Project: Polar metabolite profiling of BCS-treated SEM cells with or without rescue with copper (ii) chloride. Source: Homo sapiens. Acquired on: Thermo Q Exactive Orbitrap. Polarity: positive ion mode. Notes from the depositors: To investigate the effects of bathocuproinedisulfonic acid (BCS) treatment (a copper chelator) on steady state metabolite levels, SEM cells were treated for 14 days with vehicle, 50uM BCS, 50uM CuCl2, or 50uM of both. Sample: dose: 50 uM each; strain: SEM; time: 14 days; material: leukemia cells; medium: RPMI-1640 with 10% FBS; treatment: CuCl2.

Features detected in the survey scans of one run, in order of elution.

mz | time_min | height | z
194.118 | 19.85 | 1.9e5 | -
104.071 | 19.85 | 1.9e5 | -
154.044 | 19.85 | 1.8e5 | -
194.085 | 19.85 | 7.1e4 | -
172.116 | 19.85 | 6.4e4 | -
143.040 | 19.90 | 5.3e5 | -
161.050 | 19.90 | 2.7e5 | -
198.001 | 19.90 | 2.5e5 | -
197.017 | 19.90 | 1.9e5 | -
438.838 | 19.90 | 9.6e4 | -
241.155 | 19.90 | 7.7e4 | -
214.091 | 19.93 | 2.0e5 | -
378.872 | 19.93 | 8.9e4 | -
193.134 | 19.93 | 7.3e4 | -
139.018 | 19.93 | 6.9e4 | -
390.876 | 19.95 | 1.4e5 | -
234.918 | 19.95 | 1.3e5 | -
168.946 | 19.95 | 1.1e5 | -
273.960 | 19.95 | 9.3e4 | -
218.949 | 19.95 | 8.8e4 | -
100.112 | 19.95 | 8.3e4 | -
374.902 | 19.98 | 2.7e5 | -
239.139 | 19.98 | 2.5e5 | -
296.925 | 19.98 | 1.9e5 | -
174.001 | 19.98 | 1.5e5 | -
233.967 | 19.98 | 1.2e5 | -
257.968 | 19.98 | 7.4e4 | -
452.880 | 19.98 | 7.3e4 | -
352.920 | 19.98 | 6.3e4 | -
1044.615 | 28.44 | 6.4e4 | -
1061.644 | 28.50 | 1.5e5 | 1
1043.612 | 28.53 | 7.8e4 | -
1060.640 | 28.55 | 1.7e5 | -
